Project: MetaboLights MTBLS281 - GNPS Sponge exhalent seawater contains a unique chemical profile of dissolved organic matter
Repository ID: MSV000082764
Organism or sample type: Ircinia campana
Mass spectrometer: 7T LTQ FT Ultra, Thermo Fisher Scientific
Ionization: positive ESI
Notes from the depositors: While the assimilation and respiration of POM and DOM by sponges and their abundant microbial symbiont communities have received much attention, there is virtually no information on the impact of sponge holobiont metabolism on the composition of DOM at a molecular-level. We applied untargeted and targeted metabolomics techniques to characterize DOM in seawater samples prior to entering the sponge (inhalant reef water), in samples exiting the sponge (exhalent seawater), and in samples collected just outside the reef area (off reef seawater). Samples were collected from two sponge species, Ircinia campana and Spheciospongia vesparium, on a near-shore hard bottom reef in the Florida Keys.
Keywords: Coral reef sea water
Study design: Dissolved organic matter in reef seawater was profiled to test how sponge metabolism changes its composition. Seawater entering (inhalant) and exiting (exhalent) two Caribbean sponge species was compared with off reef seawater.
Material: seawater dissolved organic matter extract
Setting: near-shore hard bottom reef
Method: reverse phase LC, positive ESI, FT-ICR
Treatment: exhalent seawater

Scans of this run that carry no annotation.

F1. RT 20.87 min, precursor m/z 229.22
110.9921 / 41, 146.9667 / 42, 157.0188 / 57, 170.0762 / 44, 172.8659 / 57, 183.1379 / 61, 187.1605 / 79, 187.9324 / 65, 193.1271 / 61, 201.0770 / 139, 211.0381 / 999, 212.0616 / 61

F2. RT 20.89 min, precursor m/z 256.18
95.0241 / 141, 96.0090 / 58, 104.9538 / 60, 107.1071 / 65, 108.9857 / 159, 112.8745 / 95, 116.9327 / 232, 117.8959 / 55, 121.0312 / 102, 123.0477 / 77, 126.9822 / 67, 130.0850 / 83, 135.0464 / 255, 135.9789 / 123, 137.1007 / 91, 138.1001 / 63, 149.0821 / 194, 149.9832 / 168, 151.1194 / 336, 152.0079 / 213, 163.1839 / 79, 164.0845 / 89, 165.9609 / 57, 167.1227 / 80, 168.0998 / 63, 182.0107 / 65, 184.9080 / 83, 186.0266 / 91, 198.9655 / 58, 203.1240 / 69, 205.1307 / 779, 206.1957 / 999, 221.1592 / 143, 228.0642 / 67, 238.0758 / 559, 239.0438 / 254

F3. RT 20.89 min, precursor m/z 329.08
129.0157 / 171, 159.1305 / 83, 160.0321 / 96, 187.0514 / 83, 201.0855 / 85, 202.0789 / 999, 272.9594 / 46, 283.1647 / 120, 285.1534 / 50, 286.9552 / 117, 293.1414 / 86, 310.2267 / 111, 311.1989 / 458, 329.0800 / 117

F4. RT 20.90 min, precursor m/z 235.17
109.0849 / 53, 121.0736 / 42, 123.0653 / 41, 125.0215 / 65, 137.0348 / 60, 139.0594 / 54, 145.0672 / 44, 148.9993 / 75, 151.0958 / 94, 161.1183 / 72, 162.9991 / 263, 165.0271 / 118, 166.9697 / 102, 175.1650 / 129, 176.0159 / 48, 176.9423 / 42, 179.0188 / 632, 189.1888 / 219, 191.0171 / 94, 192.9992 / 250, 199.2078 / 65, 201.1105 / 116, 207.1159 / 328, 217.1057 / 999

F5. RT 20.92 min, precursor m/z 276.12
158.1352 / 40, 172.9392 / 46, 176.0780 / 63, 186.2030 / 65, 187.0682 / 75, 203.2200 / 45, 214.0856 / 48, 215.1944 / 90, 216.0113 / 100, 222.0771 / 43, 229.1695 / 65, 230.2382 / 217, 231.8909 / 109, 233.2097 / 70, 233.9317 / 139, 235.2634 / 65, 240.2392 / 89, 244.8585 / 40, 248.0636 / 264, 257.1727 / 84, 258.1548 / 999, 259.2111 / 210

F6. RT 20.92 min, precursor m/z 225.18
108.9472 / 52, 137.0398 / 43, 165.1350 / 43, 179.0348 / 193, 189.1012 / 320, 197.1559 / 46, 207.0383 / 999, 208.0747 / 42

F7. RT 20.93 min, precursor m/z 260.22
156.1086 / 262, 167.8837 / 48, 177.1396 / 59, 188.1231 / 41, 189.1490 / 47, 190.1053 / 46, 199.9839 / 129, 202.2540 / 45, 204.2175 / 70, 210.1172 / 41, 214.0553 / 89, 216.0290 / 62, 217.0746 / 127, 218.0251 / 209, 231.9798 / 166, 242.0797 / 459, 243.0154 / 999, 245.2398 / 90, 246.3121 / 58

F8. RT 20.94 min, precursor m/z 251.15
139.1658 / 43, 162.9920 / 215, 177.1510 / 153, 179.1015 / 315, 189.2291 / 51, 191.0055 / 999, 195.0278 / 138, 199.2008 / 45, 200.0623 / 472, 201.1031 / 144, 205.0315 / 977, 207.0417 / 41, 209.1662 / 98, 215.2222 / 65, 219.1342 / 48, 223.1014 / 82, 233.0528 / 838

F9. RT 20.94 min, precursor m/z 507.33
233.1896 / 52, 235.1520 / 139, 253.2049 / 200, 255.1974 / 582, 265.3160 / 146, 361.0217 / 171, 379.0872 / 182, 380.2404 / 66, 403.2264 / 40, 407.3681 / 54, 426.2722 / 48, 434.7583 / 125, 461.6915 / 56, 463.3596 / 77, 469.3183 / 44, 471.1654 / 97, 488.9462 / 999, 490.0676 / 119

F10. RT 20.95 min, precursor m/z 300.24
199.9942 / 42, 227.9418 / 49, 241.2647 / 42, 245.9931 / 51, 254.2444 / 126, 255.2301 / 509, 259.1980 / 84, 264.1059 / 104, 272.0399 / 96, 273.2708 / 49, 281.1226 / 46, 282.1071 / 999, 283.0121 / 337, 283.9709 / 53

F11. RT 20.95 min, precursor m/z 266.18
130.1661 / 49, 135.0016 / 344, 136.0081 / 349, 149.0218 / 95, 149.8685 / 95, 177.9702 / 60, 185.9756 / 72, 190.9812 / 214, 192.1428 / 651, 206.0337 / 76, 209.0790 / 242, 210.0577 / 696, 220.0119 / 300, 224.0495 / 104, 225.0089 / 63, 230.1721 / 99, 234.0643 / 79, 238.0899 / 193, 248.0199 / 999, 248.9993 / 195, 251.2145 / 68

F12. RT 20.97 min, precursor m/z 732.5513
233.2840 / 426, 261.2465 / 199, 287.2850 / 54, 335.3441 / 240, 349.2178 / 50, 367.4439 / 62, 381.9654 / 89, 407.1218 / 89, 418.2830 / 216, 425.2906 / 71, 444.1710 / 113, 476.1408 / 59, 478.0877 / 224, 483.2007 / 73, 526.0687 / 130, 549.1404 / 157, 556.0082 / 274, 577.0337 / 119, 580.8171 / 281, 596.0115 / 197, 605.0009 / 57, 628.4518 / 132, 634.0795 / 187, 641.6604 / 109, 644.1951 / 97, 652.2233 / 404, 670.1849 / 353, 671.9166 / 287, 688.1147 / 787, 696.1177 / 116, 697.2046 / 142, 699.9719 / 261, 704.3300 / 185, 714.1830 / 853, 715.1630 / 999, 723.4460 / 518

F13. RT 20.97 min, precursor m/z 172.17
116.0010 / 369, 130.0548 / 999

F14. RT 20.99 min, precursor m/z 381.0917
217.0550 / 52, 235.1002 / 104, 253.1054 / 67, 278.9895 / 185, 306.8926 / 57, 308.9712 / 183, 316.9764 / 65, 335.1149 / 54, 345.0745 / 61, 362.2677 / 68, 362.9805 / 999

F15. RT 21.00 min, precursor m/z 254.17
87.9108 / 68, 100.9395 / 434, 101.9024 / 277, 129.9904 / 48, 133.1420 / 95, 133.9771 / 82, 147.1236 / 203, 148.0819 / 303, 149.1415 / 59, 150.0070 / 82, 153.0362 / 45, 162.0971 / 51, 164.0441 / 57, 170.0894 / 56, 177.2074 / 63, 178.1779 / 141, 180.0829 / 83, 191.2049 / 51, 192.1968 / 47, 197.1944 / 43, 198.1262 / 51, 203.1108 / 250, 204.1012 / 999, 205.1555 / 95, 212.1149 / 64, 236.0597 / 318, 237.2197 / 46

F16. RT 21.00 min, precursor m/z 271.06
104.9453 / 70, 131.0076 / 331, 139.0373 / 41, 143.0467 / 78, 145.0397 / 433, 152.8635 / 661, 157.0120 / 102, 165.0284 / 66, 170.9994 / 69, 176.9894 / 76, 180.9529 / 247, 191.1018 / 57, 193.0520 / 115, 199.1358 / 153, 211.1439 / 83, 215.0625 / 43, 217.0206 / 286, 228.9237 / 91, 235.0917 / 434, 239.0424 / 62, 243.1778 / 89, 252.1463 / 185, 253.0948 / 999, 254.0905 / 120

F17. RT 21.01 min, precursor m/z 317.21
149.0934 / 104, 161.1202 / 41, 175.2014 / 61, 189.1003 / 52, 209.0462 / 47, 229.0154 / 42, 243.1287 / 45, 253.0932 / 103, 257.0482 / 40, 271.1283 / 520, 281.1770 / 83, 289.1284 / 66, 299.0708 / 999

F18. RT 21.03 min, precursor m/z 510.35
205.2443 / 109, 206.1391 / 72, 255.0989 / 999, 256.0672 / 833, 356.0444 / 48, 383.1492 / 68, 387.2411 / 41, 432.0026 / 44, 447.0316 / 53, 448.3343 / 117, 450.1817 / 53, 464.9837 / 66, 466.2874 / 87, 475.0646 / 89, 492.1591 / 346, 493.1176 / 411, 501.7320 / 44

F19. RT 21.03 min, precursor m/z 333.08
205.0462 / 54, 235.2310 / 41, 259.1143 / 73, 269.0359 / 59, 271.0206 / 92, 277.1265 / 82, 287.0701 / 208, 289.1502 / 91, 297.0788 / 191, 305.1907 / 95, 314.1241 / 75, 315.0387 / 999, 316.2857 / 45

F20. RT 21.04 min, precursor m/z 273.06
90.9831 / 79, 130.9971 / 354, 145.0708 / 523, 154.9140 / 999, 157.1186 / 226, 165.0425 / 99, 171.2152 / 144, 174.1474 / 50, 177.0031 / 59, 179.0085 / 85, 180.9368 / 356, 182.0988 / 70, 191.0962 / 69, 193.0920 / 89, 194.9046 / 87, 199.0323 / 254, 200.9525 / 53, 203.1059 / 54, 209.2010 / 52, 213.0594 / 160, 214.1686 / 78, 215.2195 / 157, 217.0587 / 266, 219.1649 / 200, 227.0921 / 126, 229.0352 / 120, 230.2769 / 66, 231.0016 / 92, 235.0899 / 153, 237.0307 / 208, 244.0250 / 75, 245.1638 / 170, 252.1732 / 45, 254.1602 / 218, 255.0201 / 865, 256.1625 / 65

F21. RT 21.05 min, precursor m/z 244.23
202.1284 / 44, 208.0604 / 41, 216.1024 / 44, 226.0564 / 344, 227.1277 / 999

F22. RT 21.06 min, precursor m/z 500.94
245.1326 / 169, 247.1861 / 65, 373.0089 / 999, 373.9146 / 72, 423.2684 / 40, 455.0782 / 67, 457.2451 / 46, 465.2028 / 65, 482.1250 / 191, 483.1198 / 390

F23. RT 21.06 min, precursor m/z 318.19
148.9114 / 66, 161.0437 / 71, 176.0489 / 41, 190.2149 / 40, 209.1469 / 50, 211.0112 / 49, 211.9319 / 41, 228.1729 / 49, 229.1993 / 40, 233.9405 / 80, 244.0438 / 48, 255.0941 / 40, 255.9399 / 46, 257.9594 / 75, 260.0635 / 91, 262.0006 / 81, 272.0666 / 319, 273.1076 / 64, 274.1889 / 97, 275.2039 / 56, 276.1794 / 101, 282.1530 / 236, 286.1625 / 45, 290.2765 / 109, 300.0880 / 999, 301.1163 / 215, 303.1286 / 260, 305.8793 / 50

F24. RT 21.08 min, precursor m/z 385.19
271.2044 / 50, 325.0724 / 40, 327.1369 / 63, 331.1331 / 119, 339.3444 / 71, 341.2883 / 46, 349.0868 / 524, 366.9572 / 999, 368.0417 / 67

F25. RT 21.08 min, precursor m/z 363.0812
138.9537 / 95, 140.0893 / 58, 164.9571 / 58, 166.9346 / 206, 168.1411 / 224, 174.8551 / 58, 189.2359 / 77, 190.1530 / 93, 203.9491 / 90, 217.2098 / 155, 218.0885 / 298, 219.1676 / 516, 235.0528 / 183, 236.0179 / 596, 237.1804 / 259, 248.0035 / 89, 260.1429 / 51, 290.0444 / 52, 299.1984 / 77, 303.2264 / 90, 305.1747 / 89, 306.1615 / 50, 307.0322 / 59, 307.9442 / 61, 317.0782 / 116, 318.0503 / 108, 318.9421 / 156, 320.1036 / 64, 322.0900 / 80, 327.2768 / 81, 328.0392 / 61, 335.0633 / 54, 336.0118 / 54, 345.1706 / 794, 346.1519 / 999, 347.1478 / 227

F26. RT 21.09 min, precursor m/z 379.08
159.0025 / 44, 161.0276 / 60, 191.1798 / 45, 223.1931 / 44, 233.0981 / 160, 234.0109 / 58, 235.1285 / 545, 251.1001 / 318, 252.0372 / 619, 278.9982 / 74, 291.0120 / 42, 296.9453 / 42, 301.1068 / 63, 306.9641 / 48, 317.2368 / 92, 319.1654 / 60, 321.0351 / 102, 325.1327 / 42, 332.1668 / 66, 333.1920 / 178, 334.3268 / 46, 335.1577 / 63, 342.1420 / 47, 343.1936 / 195, 346.9542 / 71, 360.1269 / 291, 361.0041 / 999, 362.2035 / 71

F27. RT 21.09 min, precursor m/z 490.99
219.0815 / 93, 236.1966 / 55, 237.1516 / 40, 345.1636 / 63, 346.0616 / 120, 363.0601 / 149, 409.1787 / 43, 423.1880 / 62, 427.1150 / 65, 431.1380 / 56, 444.1811 / 63, 445.1296 / 126, 446.2042 / 75, 447.2911 / 54, 455.2054 / 195, 459.0256 / 69, 463.3601 / 59, 472.1215 / 347, 473.0053 / 999, 474.0778 / 43, 474.9637 / 41

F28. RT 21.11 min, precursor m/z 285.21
129.0110 / 51, 215.0758 / 69, 225.1963 / 71, 227.2155 / 42, 229.1819 / 77, 235.0177 / 73, 239.1249 / 66, 243.1095 / 65, 249.0024 / 125, 253.1382 / 122, 257.0971 / 67, 267.0248 / 999, 268.1230 / 64

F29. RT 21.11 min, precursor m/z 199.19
68.9210 / 65, 69.9173 / 53, 79.9364 / 76, 82.9860 / 169, 83.9078 / 74, 93.1044 / 55, 94.0310 / 59, 96.0068 / 79, 96.9095 / 149, 98.0695 / 188, 100.9600 / 47, 107.9893 / 114, 110.8449 / 93, 111.9736 / 46, 121.0532 / 91, 122.0470 / 84, 125.1334 / 76, 127.8742 / 49, 129.1175 / 98, 137.1299 / 52, 138.9243 / 132, 140.1212 / 54, 143.0941 / 88, 152.9902 / 81, 157.0733 / 266, 157.9896 / 75, 163.0665 / 69, 171.0495 / 316, 180.9830 / 999, 182.0739 / 267, 184.1099 / 151

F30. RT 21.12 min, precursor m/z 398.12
179.1446 / 44, 212.1225 / 71, 228.2635 / 47, 235.2044 / 137, 238.0164 / 59, 251.0983 / 44, 252.0954 / 133, 253.0093 / 190, 256.1926 / 74, 270.3379 / 47, 271.0962 / 66, 282.0646 / 131, 289.1027 / 58, 295.1380 / 52, 297.1201 / 51, 307.3291 / 107, 317.1440 / 62, 323.0834 / 101, 327.1846 / 53, 333.1713 / 55, 335.0019 / 203, 337.3270 / 69, 338.2767 / 52, 345.0220 / 317, 352.1504 / 260, 353.1971 / 329, 354.2467 / 96, 357.1149 / 54, 361.2216 / 72, 362.1868 / 278, 363.1229 / 898, 366.2538 / 119, 369.0484 / 64, 379.1946 / 503, 380.0776 / 999, 381.0065 / 584

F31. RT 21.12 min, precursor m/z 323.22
222.9115 / 56, 251.1095 / 69, 259.0225 / 81, 268.1196 / 46, 269.0527 / 108, 277.0000 / 207, 287.0889 / 100, 305.1567 / 999

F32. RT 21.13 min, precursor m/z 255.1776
94.9861 / 290, 104.9370 / 46, 107.0018 / 72, 108.9842 / 183, 116.9184 / 46, 121.0194 / 79, 123.0448 / 65, 126.9187 / 41, 135.0311 / 156, 137.0734 / 96, 147.0600 / 59, 149.0760 / 181, 151.1102 / 911, 163.1077 / 61, 165.0961 / 267, 167.1177 / 53, 181.0843 / 83, 184.9799 / 142, 199.0468 / 121, 203.0240 / 64, 205.0886 / 999, 237.1146 / 174

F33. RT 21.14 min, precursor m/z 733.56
335.8650 / 68, 365.2597 / 260, 405.3302 / 302, 413.4427 / 57, 416.2433 / 126, 425.8787 / 46, 430.1684 / 81, 452.8970 / 91, 467.2918 / 90, 470.2281 / 122, 484.9333 / 124, 523.2930 / 45, 547.3712 / 131, 559.0673 / 115, 562.9431 / 51, 585.4512 / 63, 586.0378 / 42, 605.1104 / 51, 608.8851 / 143, 613.3290 / 199, 619.2939 / 65, 637.4474 / 75, 640.3735 / 62, 671.6973 / 41, 675.2126 / 53, 679.4455 / 94, 691.0893 / 107, 696.9745 / 679, 697.8694 / 43, 700.6736 / 86, 701.9794 / 136, 715.0526 / 999, 715.6349 / 245, 716.2073 / 357

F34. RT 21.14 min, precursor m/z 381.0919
214.1888 / 51, 255.2350 / 43, 279.1989 / 72, 280.1806 / 56, 307.0093 / 81, 310.0785 / 42, 314.2802 / 44, 324.0842 / 47, 336.3676 / 148, 337.1415 / 109, 338.2976 / 71, 345.9067 / 140, 354.1329 / 44, 363.3058 / 252, 364.0439 / 999, 365.1292 / 118

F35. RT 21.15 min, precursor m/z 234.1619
80.9958 / 57, 107.0051 / 88, 114.0467 / 78, 121.0357 / 82, 123.1457 / 48, 135.0174 / 62, 163.0633 / 999, 181.1249 / 614, 192.0009 / 42, 198.0818 / 882, 215.9934 / 150

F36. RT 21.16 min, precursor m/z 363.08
138.9594 / 127, 167.0286 / 303, 189.0625 / 72, 203.1323 / 69, 217.0701 / 249, 218.2253 / 512, 235.1304 / 629, 236.1462 / 200, 305.2006 / 52, 306.9784 / 70, 317.1444 / 119, 319.2166 / 50, 327.1712 / 117, 335.0747 / 66, 344.0522 / 159, 345.0205 / 999

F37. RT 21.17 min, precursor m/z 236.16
81.0659 / 71, 83.0158 / 44, 95.0836 / 54, 96.9507 / 68, 107.0824 / 100, 109.0852 / 61, 110.9296 / 84, 114.0316 / 47, 121.0883 / 59, 124.9802 / 59, 128.0330 / 59, 135.0521 / 48, 139.1514 / 43, 142.0581 / 57, 163.0020 / 892, 179.9106 / 58, 181.0650 / 770, 189.9795 / 40, 198.1353 / 999, 218.0564 / 207

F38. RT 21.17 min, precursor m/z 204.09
125.9629 / 614, 137.9749 / 129, 143.9718 / 54, 147.0267 / 49, 148.1957 / 57, 158.0330 / 46, 162.1061 / 83, 167.9272 / 399, 176.0361 / 60, 186.0202 / 999, 187.1000 / 41, 189.0772 / 64

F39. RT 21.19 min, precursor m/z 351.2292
215.1451 / 167, 233.1204 / 247, 251.1400 / 145, 279.0807 / 293, 287.0570 / 140, 297.1169 / 951, 305.0320 / 59, 315.2793 / 51, 333.0901 / 999

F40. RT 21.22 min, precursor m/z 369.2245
204.0627 / 48, 241.0855 / 42, 251.2121 / 90, 253.1711 / 44, 305.1911 / 56, 307.2430 / 74, 308.2347 / 66, 315.2637 / 56, 323.0916 / 312, 324.0715 / 84, 325.1403 / 82, 333.1105 / 225, 350.1923 / 220, 351.1425 / 999, 352.0434 / 143
